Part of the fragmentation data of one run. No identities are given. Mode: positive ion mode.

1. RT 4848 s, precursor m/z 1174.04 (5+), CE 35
1987.7313	100
1995.0907	73
1976.2727	49
1973.4156	36
1951.2712	25
1997.0568	23
1969.9719	23
1994.1329	21
1759.6884	20
1993.3551	18
1908.4910	18
1989.5656	12
1155.6738	12
1898.6686	11

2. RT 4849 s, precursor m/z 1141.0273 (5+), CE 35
1988.1290	100
1909.2488	33
1981.0393	27
1979.7841	26
1983.5602	24
1944.4567	16
1999.3859	15
1956.5905	14
1933.2623	13
1972.8792	10
1992.7697	6
1860.9977	5
1962.7289	5
1901.8895	5

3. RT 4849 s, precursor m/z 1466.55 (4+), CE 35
1993.8561	100
1943.3552	55
1905.0823	35
1877.3512	34
1990.8895	32
1952.3717	29
1915.5638	22
1997.3152	21
1896.5470	20
1975.1290	16
1900.4667	14
1928.3967	13
1959.5250	13
1958.7535	13

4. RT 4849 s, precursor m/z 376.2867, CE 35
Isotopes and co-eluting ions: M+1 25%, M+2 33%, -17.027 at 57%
341.3063	100
358.1027	96
340.4019	93
358.9693	85
327.2145	69
291.2994	62
349.6726	58
344.9316	56
211.1486	36
310.0102	32
270.2783	27
285.8839	26
190.9638	26
330.3603	26

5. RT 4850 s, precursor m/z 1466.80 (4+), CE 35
1959.0018	100
1946.9430	53
1886.5334	50
1998.0641	44
1962.8524	35
1983.3026	34
1903.4266	33
1989.1322	30
1937.9491	17
1974.6000	15
1932.8368	13
1981.2843	13
1930.3661	13
1952.0143	6

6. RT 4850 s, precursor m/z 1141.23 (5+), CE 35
1927.2223	100
1977.3883	88
1973.7205	45
1851.9324	40
1945.2751	39
1988.9832	28
1998.4735	23
1896.5922	22
1941.8983	18
1928.3850	18
1880.0057	16
1858.8683	15
1966.3025	13
1947.8700	12

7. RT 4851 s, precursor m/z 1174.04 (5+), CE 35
1407.4541	100
1921.7394	79
1984.9691	79
1939.5885	55
1980.3322	54
1155.4670	47
1917.6676	44
1959.4279	35
1943.1277	33
1881.9783	25
1883.7703	25
1907.4391	25
1354.0785	22
1970.9078	21

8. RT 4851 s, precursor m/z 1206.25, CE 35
1184.2708	100
1194.1743	45

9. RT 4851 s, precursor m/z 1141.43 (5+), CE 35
1937.8175	100
1940.8372	74
1982.2638	58
1973.7902	50
1992.1033	41
1886.9054	41
1943.2626	36
1122.9963	35
1919.7394	31
1970.8503	27
1952.9246	26
1985.7244	25
1977.6698	24
1267.1547	22

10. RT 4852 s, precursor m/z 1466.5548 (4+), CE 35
1903.5680	100
1966.7576	99
1979.6731	73
1924.6360	33
1961.3307	26
1994.0647	24
1991.3767	22
1944.2509	19
1984.9944	18
1928.1478	17
1989.1624	17
1868.4857	16
1974.0476	13
1998.4781	12

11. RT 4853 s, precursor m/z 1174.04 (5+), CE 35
1979.3586	100
1988.9568	79
1976.0475	62
1902.9344	53
1919.1210	26
1990.9117	16
1960.5250	14
1955.4119	12
1980.4485	12
1836.2313	12
1882.4866	12
1929.5940	11
1407.3792	11
1984.9777	11

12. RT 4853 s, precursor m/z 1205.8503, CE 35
1082.4218	100

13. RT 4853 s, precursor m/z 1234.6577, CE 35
1216.6458	100
854.5289	46

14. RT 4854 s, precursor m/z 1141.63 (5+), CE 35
1995.9525	100
1953.3132	67
1973.2233	50
1888.6545	43
1123.2576	39
1366.9630	34
1935.4579	27
1939.2341	16
1974.3430	15
1093.6224	14
1990.4006	14
1971.6389	13
1955.3580	11
1994.8329	11

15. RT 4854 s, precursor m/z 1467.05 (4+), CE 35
1997.8210	100
1973.8235	53
1926.1331	43
1894.7860	34
1897.9288	24
1983.7279	22
1998.7377	19
1958.6453	17
1975.7313	16
1979.5027	14
1876.3400	13
1932.3566	13
1995.3832	12
1861.3827	8

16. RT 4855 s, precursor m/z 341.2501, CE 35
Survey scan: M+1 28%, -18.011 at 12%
323.3228	100
247.2358	6
135.1069	3
245.0476	3
148.8463	2
305.1097	2

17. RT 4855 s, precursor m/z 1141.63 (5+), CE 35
1952.6232	100
1982.6638	23
1995.2527	19
1981.2545	17
1123.0739	13
1955.9999	12
1954.9779	12
1366.6664	10
1920.0868	8
1267.5166	7
1947.1829	7
1093.6632	7
1367.3519	6
1818.6898	6

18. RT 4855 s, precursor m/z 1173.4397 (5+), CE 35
1966.4161	100
1967.8733	88
1921.4031	63
1999.5470	63
1983.8270	36
1963.5817	33
1958.9481	32
1993.9055	19
1949.3734	15
1897.1100	11
1954.1080	10
1971.2167	9
1984.4452	5
1992.9166	5

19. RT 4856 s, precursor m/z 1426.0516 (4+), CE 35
1961.0062	100
1856.6967	80
1967.6833	65
1993.6813	62
1987.3282	62
1996.9283	52
1994.6124	46
1998.9417	38
1809.9420	32
1940.3156	30
1918.8541	30
1991.4845	28
1971.9973	25
1989.2328	20

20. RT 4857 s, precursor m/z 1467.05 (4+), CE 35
1978.9564	100
1899.0465	82
1982.7240	75
1939.1337	73
1993.4016	69
1984.9725	69
1884.5784	53
1950.5631	48
1877.1876	48
1963.1799	42
1906.6252	28
1995.7391	25
1994.1985	24
1997.1609	21

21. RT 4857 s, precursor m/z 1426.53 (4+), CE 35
1986.0406	100
1900.0037	59
1925.3263	38
1973.8556	23
1972.5295	21
1975.5837	16
1852.9636	16
1953.0839	14
1893.2626	11
1970.0179	10
1986.6868	10
1939.1682	10
1962.7537	9
1998.2428	8

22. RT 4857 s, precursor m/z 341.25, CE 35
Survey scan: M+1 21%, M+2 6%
323.2365	100
247.2248	4
299.2138	2

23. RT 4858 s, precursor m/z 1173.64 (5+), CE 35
1992.0538	100
1927.9734	89
1988.1974	75
1971.4198	29
1991.3793	23
1973.1135	23
1842.9812	22
1886.1259	21
1979.7072	20
1948.5120	20
1997.8036	19
1986.4242	19
1935.8378	16
1969.0980	15

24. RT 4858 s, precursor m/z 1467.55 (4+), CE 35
1924.6072	100
1983.8785	77
1961.5475	71
1998.3639	53
1996.1067	42
1955.2604	41
1997.1180	32
1891.1941	25
1972.0530	22
1971.1705	20
1980.3751	16
1886.9611	16
1935.9573	16
1965.7411	15

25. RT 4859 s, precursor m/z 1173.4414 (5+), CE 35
1989.4982	100
1960.7013	94
1835.1666	92
1944.3275	89
1949.2338	79
1963.3666	63
1943.1917	59
1988.4739	55
1981.3352	54
1975.2440	45
1908.0057	44
1978.1228	43
1953.5804	42
1958.5331	42

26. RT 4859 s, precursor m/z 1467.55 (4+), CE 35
1980.2542	100
1876.8981	90
1963.4550	58
1952.1730	58
1955.6672	57
1930.9222	49
1932.3938	42
1999.5150	42
1892.2375	41
1957.3588	34
1910.8910	33
1886.9880	32
1992.1825	28
1881.8868	24

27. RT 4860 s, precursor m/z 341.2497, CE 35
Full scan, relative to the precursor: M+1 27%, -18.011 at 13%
323.3468	100
305.2794	4
247.3009	4
160.9657	2

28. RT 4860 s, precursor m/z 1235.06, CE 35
1044.2166	100
1100.5374	75

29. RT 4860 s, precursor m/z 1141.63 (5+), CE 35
1970.3708	100
1991.2140	42
1997.4525	31
1985.9806	17
1998.9684	14
1993.5775	14
1843.9791	13
1366.9611	10
1918.4436	10
1967.7859	9
1973.4147	8
1959.0336	8
1961.3671	7
1994.4586	7

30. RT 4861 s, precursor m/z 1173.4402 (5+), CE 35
1934.7161	100
1958.3958	92
1989.3529	84
1999.0984	70
1725.2762	67
1771.1737	59
1978.7545	50
1869.4314	49
1968.6659	45
1907.9207	42
1971.3600	41
1959.8126	41
1882.4318	35
1943.0790	34

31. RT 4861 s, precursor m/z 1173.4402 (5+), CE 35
1950.0222	100
1986.5760	68
1155.7393	61
1891.4420	58
1407.8287	39
1955.1859	29
1953.6736	26
1949.2346	23
1279.6184	20
1354.2736	20
1996.8708	20
1903.0935	19
1307.7649	19
1126.3575	19

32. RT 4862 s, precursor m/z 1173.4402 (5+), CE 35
1999.6146	100
1977.7120	45
1978.6897	40
1996.9489	38
1941.2766	34
1992.4550	16
1960.0114	14
1979.4752	12
1939.4779	9
1879.8845	9
1952.9850	7
1986.3907	7
1946.6907	7
1954.4744	6

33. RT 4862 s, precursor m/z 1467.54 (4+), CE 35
1989.9640	100
1997.9427	82
1904.3285	82
1965.3978	67
1979.0808	50
1958.0939	42
1869.7224	31
1989.2406	26
1861.2450	24
1924.5052	24
1866.3441	23
1986.5062	16
1910.5701	15
1840.3817	15

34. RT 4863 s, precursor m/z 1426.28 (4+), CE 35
1998.8879	100
1974.2360	70
1947.5868	63
1939.9415	50
1994.1887	33
1950.4733	25
1976.2137	24
1986.7478	22
1996.5746	14
1949.2797	11
1870.2316	11
1980.0637	9
1969.6007	7
1855.0691	5

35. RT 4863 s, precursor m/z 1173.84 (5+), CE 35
1930.6238	100
1905.5763	72
1954.1954	35
1968.7566	31
1989.6105	31
1957.5096	28
1966.4524	28
1955.8973	24
1978.3326	17
1938.7048	14
1997.7372	14
1889.7336	12
1832.1917	12
1983.8300	11

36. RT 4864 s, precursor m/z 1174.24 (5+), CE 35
1964.3785	100
1980.7571	85
1993.1711	47
1985.5359	36
1960.5524	29
1922.9363	24
1947.6991	22
1870.9529	13
1926.0686	11
1977.0363	11
1975.1887	10
1992.3889	9
1877.3243	9
1908.1993	8

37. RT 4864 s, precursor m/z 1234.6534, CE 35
1018.2200	100
1187.2126	93
1214.2601	91
1098.8231	85
1012.8527	69

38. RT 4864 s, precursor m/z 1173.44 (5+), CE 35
1988.5325	100
1935.1759	39
1979.5754	38
1985.2906	28
1861.5055	19
1962.7341	16
1995.9882	15
1950.9723	15
1994.4987	13
1849.8972	9
1971.5802	7
1962.0100	6
1933.6764	6
1883.7521	6

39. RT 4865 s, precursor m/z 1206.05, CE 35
1981.5421	100
1862.6044	95
1994.0780	57
1945.7620	47
1924.9119	45
1995.9354	32
1993.3888	30
1864.1830	28
1911.5950	28
1977.3860	27
1951.9694	25
1983.3699	25
1986.2274	21
1969.9182	20

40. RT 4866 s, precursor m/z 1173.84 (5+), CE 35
1997.3690	100
1995.2469	71
1983.9104	56
1953.4088	44
1905.4734	37
1909.0748	36
1989.6825	26
1982.5500	23
1962.0398	19
1902.1813	18
1963.7767	15
1155.4794	14
1992.2672	13
1946.7972	13

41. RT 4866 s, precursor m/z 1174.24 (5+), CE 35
1985.6741	100
1407.6583	57
1979.6086	52
1995.1031	45
1155.7051	43
1971.2590	24
1126.2345	23
1969.7709	19
1922.2142	16
1980.7180	14
1961.4884	13
1307.7634	12
1978.7970	11
1279.9756	10

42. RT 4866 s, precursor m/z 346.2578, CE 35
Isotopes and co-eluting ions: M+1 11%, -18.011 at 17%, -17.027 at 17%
328.2788	100
275.1458	45
329.2360	44
293.3013	39
235.0970	32
297.0618	27
210.9547	23
311.0641	22
253.1915	22
151.0495	15
181.1844	13
310.0858	11
249.0333	11
217.0359	11

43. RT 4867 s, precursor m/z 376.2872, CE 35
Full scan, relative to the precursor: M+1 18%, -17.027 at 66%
358.1322	100
359.0332	86
326.9918	55
341.3775	45
354.9921	44
344.9527	42
291.7228	35
305.0718	35
314.9243	29
193.1472	28
295.0892	27
269.1279	26
333.3152	24
246.1223	23

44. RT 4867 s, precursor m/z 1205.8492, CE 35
1182.3716	100
1187.7140	90
1158.6489	28
1053.2192	25
1188.7198	22
1077.4204	20
1195.1346	15
964.6703	14
947.5748	14
1181.1802	13

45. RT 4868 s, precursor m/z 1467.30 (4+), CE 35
1979.4363	100
1995.3529	71
1983.4520	43
1991.2760	33
1988.0999	20
1999.1682	17
1932.9695	15
1941.6106	13
1970.2301	12
1981.2960	10
1993.2372	9
1956.1874	9
1996.1078	9
1942.2474	9

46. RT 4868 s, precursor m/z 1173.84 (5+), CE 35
1985.2592	100
1944.5746	70
1988.6759	65
1407.5060	53
1958.2332	48
1910.1022	43
1978.2527	41
1155.5076	40
1955.7274	37
1981.7460	35
1960.4612	34
1946.0997	28
1984.4974	28
1279.3511	19

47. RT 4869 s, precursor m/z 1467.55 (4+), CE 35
1992.5123	100
1983.5270	52
1997.9921	52
1987.1428	38
1836.5822	29
1991.8141	21
1989.2689	19
1825.7356	19
1892.1947	14
1897.4384	14
1986.5397	12
1996.1991	11
1952.0833	9
1963.6790	6

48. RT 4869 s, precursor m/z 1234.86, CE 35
1973.9130	100
1989.4470	67
1950.3258	63
1901.2585	52
1992.7502	50
1903.9216	31
1971.2799	28
1916.8051	18
1990.6996	15
1979.0916	14
1976.6749	13
1960.6669	13
1965.5071	12
1919.2855	10

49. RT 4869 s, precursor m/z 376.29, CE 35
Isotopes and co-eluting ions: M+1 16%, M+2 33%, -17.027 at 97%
358.3586	100
341.3512	69
327.0851	52
309.3167	30
359.0908	28
344.9817	20
329.9539	19
324.8662	19
137.0245	17
366.9465	17
271.3279	17
250.0624	16
286.2582	14
180.9653	14

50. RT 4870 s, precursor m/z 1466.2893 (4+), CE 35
1989.3871	100
1997.7737	52
1964.2504	50
1976.8993	46
1945.6185	43
1959.1681	34
1941.7043	34
1999.9999	31
1973.2698	29
1999.2413	28
1961.0500	26
1939.1715	26
1902.9880	20
1979.4486	18

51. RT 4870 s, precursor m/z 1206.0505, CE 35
890.5663	100

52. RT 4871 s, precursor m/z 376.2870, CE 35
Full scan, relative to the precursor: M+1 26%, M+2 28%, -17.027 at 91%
358.2978	100
341.1747	88
359.1442	77
258.0650	47
315.8687	29
219.1353	21
240.2784	15
213.0054	14
277.1390	11
349.3590	11
266.1066	9
211.2226	9
227.9353	8
269.0305	8

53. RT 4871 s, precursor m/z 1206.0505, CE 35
1187.9277	100
1184.0771	27
1002.3705	20
1158.5338	19
1053.3372	15
1083.1787	14
1159.2312	10
1070.3574	8
1142.3552	7

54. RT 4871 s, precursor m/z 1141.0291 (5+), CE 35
1941.0790	100
1989.2258	41
1991.1985	30
1971.8363	27
1871.6730	17
1957.0892	14
1995.8362	11
1969.7965	11
1888.0867	8
1887.3090	7
1955.9120	6
1927.0330	5
1906.8713	5
1972.5779	5

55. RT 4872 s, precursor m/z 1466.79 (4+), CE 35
1993.1378	100
1983.0754	65
1973.1361	51
1970.0212	43
1956.2263	41
1978.6039	34
1989.0570	28
1997.6678	27
1966.3912	24
1940.2219	23
1948.1984	15
1984.7019	15
1901.7113	13
1995.9445	9

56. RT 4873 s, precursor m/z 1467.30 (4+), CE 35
1992.8661	100
1969.2048	73
1985.1696	69
1997.5692	63
1984.4071	61
1958.0116	50
1976.3757	41
1881.8885	41
1945.8549	37
1856.6915	21
1966.0139	18
1996.4015	17
1929.0072	15
1858.6046	12

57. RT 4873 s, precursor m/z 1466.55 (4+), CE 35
1985.9994	100
1977.0740	50
1997.5782	48
1996.0294	27
1911.2118	18
1880.6799	14
1980.8868	10
1999.1674	9
1993.6174	8
1975.9449	8
1988.0873	8
1968.5035	8
1939.7345	7
1773.2732	6

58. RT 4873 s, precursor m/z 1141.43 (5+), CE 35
1933.2190	100
1994.5814	87
1972.0758	75
1926.7195	64
1902.8431	64
1991.6442	44
1944.2561	40
1892.0314	34
1967.9327	25
1973.4967	23
1963.8300	23
1964.6888	19
1999.7771	14
1267.0590	12

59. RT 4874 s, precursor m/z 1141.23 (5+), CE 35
1997.6790	100
1994.3059	57
1995.2814	43
1903.7284	39
1973.0436	38
1897.6858	26
1947.7609	19
1957.5453	17
1971.4612	14
1950.9694	11
1990.7506	11
1748.2205	11
1996.9547	10
1955.0355	8

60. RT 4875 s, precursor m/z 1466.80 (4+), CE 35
1981.9359	100
1884.3918	33
1949.1848	33
1964.5551	32
1976.8171	32
1965.8010	31
1951.0223	31
1904.3802	21
1985.7511	19
1931.8151	15
1966.6073	13
1983.4105	12
1959.7101	12
1939.8864	12

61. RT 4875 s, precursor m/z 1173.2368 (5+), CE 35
1972.0255	100
1970.5426	64
1407.6166	53
1929.1288	43
1870.0880	30
1947.7140	29
1991.4760	28
1878.7815	25
1953.9094	23
1930.5741	23
1989.1725	22
1641.8811	22
1974.6371	22
1960.5720	22

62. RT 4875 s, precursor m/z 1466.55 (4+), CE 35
1990.7605	100
1970.4724	75
1959.6760	64
1934.0775	57
1986.3069	28
1979.3839	24
1913.5148	23
1988.8318	19
1993.9655	19
1997.0514	18
1977.9977	15
1856.7177	14
1930.5040	14
1857.4124	13

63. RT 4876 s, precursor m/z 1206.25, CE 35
1187.7543	100
1180.8680	29
1184.4167	16
1053.4725	10
433.9375	7
773.6107	6

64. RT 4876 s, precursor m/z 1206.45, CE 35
1187.9851	100
1185.8506	96
1051.7086	50
1047.5298	43
1190.4160	38
1122.8494	38
1195.2291	34
1057.3320	33
1159.0220	31

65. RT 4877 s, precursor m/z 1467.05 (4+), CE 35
1943.4949	100
1962.6843	76
1911.8621	69
1966.5110	56
1999.5530	47
1952.9589	45
1958.5946	43
1980.8099	33
1993.8329	28
1951.9908	28
1946.1282	25
1992.5714	24
1983.0668	19
1920.3749	18

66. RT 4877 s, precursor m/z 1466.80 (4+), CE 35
1982.2474	100
1992.2767	97
1938.9435	80
1998.7581	31
1925.3036	27
1985.8850	23
1996.6017	21
1973.6555	19
1877.2727	14
1920.0139	13
1999.4510	12
1964.6166	10
1951.8378	8
1917.0204	7

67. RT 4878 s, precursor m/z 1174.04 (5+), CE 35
1155.4761	100
1407.3356	63
1972.8187	57
1956.2867	56
1972.1674	55
1911.9236	36
1126.1744	34
1863.5033	34
1961.2347	20
1307.6215	18
1868.7639	17
1279.2510	15
1081.1416	15
1949.6112	14

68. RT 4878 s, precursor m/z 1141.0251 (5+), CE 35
1991.4739	100
1995.9039	49
1979.9119	43
1998.5880	36
1962.0867	25
1971.4860	23
1964.1803	23
1713.2322	23
1922.4528	14
1975.8250	13
1876.0104	11
1978.9484	11
1997.5790	10
1942.7804	9

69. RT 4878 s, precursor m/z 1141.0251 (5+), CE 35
1965.4430	100
1991.6532	57
1925.4425	48
1952.8475	42
1945.5887	32
1992.4923	28
1985.4167	26
1997.6046	24
1983.1833	22
1868.3590	21
1122.8755	20
1987.4275	19
1836.2701	17
1907.5104	17

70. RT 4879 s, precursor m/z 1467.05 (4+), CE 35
1999.3875	100
1930.5760	57
1979.2814	45
1990.3282	42
1946.7992	41
1966.2040	37
1912.3922	37
1978.0930	37
1929.8365	33
1995.7286	33
1963.0408	28
1924.7255	27
1993.6747	24
1936.1034	24

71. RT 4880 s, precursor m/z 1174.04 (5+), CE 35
1984.8278	100
1155.6102	75
1997.6234	60
1407.6244	48
1990.4382	47
1989.8337	45
1963.1124	31
1307.6160	30
1867.6189	30
1985.9861	28
1957.1100	26
1939.6033	25
1279.4153	24
1930.4164	21

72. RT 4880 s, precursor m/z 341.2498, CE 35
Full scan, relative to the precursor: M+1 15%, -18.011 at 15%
323.2632	100
247.2857	6
135.0800	2
305.2577	2
121.0268	2

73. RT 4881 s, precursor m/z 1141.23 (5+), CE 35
1966.2932	100
1994.3845	63
1958.8300	46
1948.5867	24
1980.1149	18
1928.5753	17
1979.3176	15
1996.2145	12
1973.2799	11
1971.1418	11
1984.9773	9
1914.7726	9
1885.7994	8
1881.6959	7

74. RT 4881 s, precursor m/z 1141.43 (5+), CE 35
1986.0348	100
1970.8650	87
1985.1498	84
1969.0002	79
1935.0330	70
1953.3834	64
1956.6254	64
1974.7323	64
1367.3234	56
1940.5299	47
1911.2264	46
1993.2911	44
1944.8175	36
1950.8879	36

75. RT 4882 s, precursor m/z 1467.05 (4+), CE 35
1986.0497	100
1982.0803	44
1943.8151	36
1996.1389	28
1968.1926	24
1984.1355	24
1947.1932	17
1979.2531	13
1929.7267	13
1829.2844	13
1946.1862	11
1974.7957	10
1923.5594	10
1931.3069	10

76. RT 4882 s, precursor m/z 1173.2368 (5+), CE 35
1919.0114	100
1962.1403	83
1965.1794	75
1992.1794	56
1982.6801	54
1971.0350	45
1973.9879	19
1943.9963	18
1929.5096	18
1978.0597	17
1977.1117	16
1967.5906	16
1998.9757	14
1407.5770	12

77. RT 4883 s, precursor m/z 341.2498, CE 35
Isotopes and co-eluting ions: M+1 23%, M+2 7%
323.3450	100
247.2922	5
161.0227	2
231.1300	2
217.0355	2
135.1234	2

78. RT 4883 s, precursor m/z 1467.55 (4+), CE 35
1929.9965	100
1917.2069	71
1979.3673	58
1926.8938	40
1921.1581	35
1973.0253	34
1990.2947	27
1994.8292	23
1984.6183	19
1995.7351	17
1891.8473	17
1989.0599	16
1946.5035	15
1879.3246	13

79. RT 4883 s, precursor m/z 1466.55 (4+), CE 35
1955.1820	100
1941.5922	52
1951.4626	37
1879.9816	24
1944.9978	14
1999.2086	14
1892.9475	13
1998.3866	13
1992.1002	12
1982.2874	10
1964.4880	9
1994.1039	9
1995.1520	8
1882.3055	7

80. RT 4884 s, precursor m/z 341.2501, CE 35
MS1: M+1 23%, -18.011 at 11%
323.2327	100
247.2406	9
135.1094	2
158.9407	2

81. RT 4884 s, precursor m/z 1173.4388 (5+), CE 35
1970.4827	100
1996.8699	52
1971.3807	19
1983.6407	17
1978.0657	16
1967.9470	12
1884.0232	11
1941.4734	7
1934.0170	5
1997.9330	5
1407.4141	5
1950.9968	5
1952.3185	5
1971.9982	5

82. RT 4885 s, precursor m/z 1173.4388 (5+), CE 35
1991.0155	100
1978.2679	81
1857.2499	78
1915.9583	69
1974.3331	45
1983.6072	42
1990.2015	40
1954.4149	28
1961.4266	27
1930.0222	25
1970.8158	20
1889.3524	16
1451.3597	15
1857.9625	14

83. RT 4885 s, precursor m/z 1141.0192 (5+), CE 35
1123.0668	100
1996.5115	77
1964.6342	51
1367.1143	44
1988.0162	41
1846.2043	35
1238.7791	26
1940.2521	25
1967.1959	23
1998.0251	22
1962.1212	21
1267.2960	21
1948.3073	20
1980.0491	17

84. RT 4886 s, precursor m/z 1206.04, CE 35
1187.7959	100
1189.0391	43
793.8519	34

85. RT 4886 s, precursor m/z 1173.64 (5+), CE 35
1982.0568	100
1916.8553	42
1893.3058	27
1975.8484	22
1898.3982	15
1751.4524	14
1993.6476	11
1996.1864	10
1973.9060	10
1959.3246	7
1989.6217	7
1992.1625	7
1978.8844	6
1999.2351	5

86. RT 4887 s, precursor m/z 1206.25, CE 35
1014.3878	100
1158.1714	75
603.1581	45
1164.1101	34

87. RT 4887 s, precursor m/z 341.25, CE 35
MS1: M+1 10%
325.2411	100
307.2231	9

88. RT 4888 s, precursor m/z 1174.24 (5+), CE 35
1973.5609	100
1961.4519	73
1407.5287	59
1155.7089	56
1126.3129	53
1994.4908	35
1869.1813	27
1150.0748	23
1307.9351	22
1354.4513	20
1279.4545	16
960.3588	15
1152.0796	14
1963.6935	13

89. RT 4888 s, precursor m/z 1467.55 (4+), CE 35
1942.2113	100
1973.7360	98
1964.7965	96
1996.6141	89
1975.2799	48
1941.5255	46
1981.4768	44
1979.4041	40
1924.3118	28
1955.3036	19
1877.7528	17
1993.6342	16
1954.4081	14
1799.1932	13

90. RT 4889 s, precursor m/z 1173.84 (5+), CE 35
1957.8214	100
1980.8011	58
1126.2537	56
1985.6735	43
1925.8143	32
1947.8318	29
1158.8914	29
1921.7313	26
1307.3960	25
1960.1410	23
1149.7800	22
1971.0524	20
1975.0735	19
1995.7058	18

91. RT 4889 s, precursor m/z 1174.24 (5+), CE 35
1993.4330	100
1155.7113	46
1923.6102	32
1964.8138	28
1126.2443	17
1407.7523	15
1251.1721	12
1998.5626	11
1973.5616	11
1403.3204	9
1308.0508	9
1972.3859	8
1354.4291	8
1990.2502	8

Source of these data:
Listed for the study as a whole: food metagenome, blank sample
MS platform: LTQ-FT (Thermo Fisher Scientific)
Run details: organism: food metagenome; food: Honey
Project: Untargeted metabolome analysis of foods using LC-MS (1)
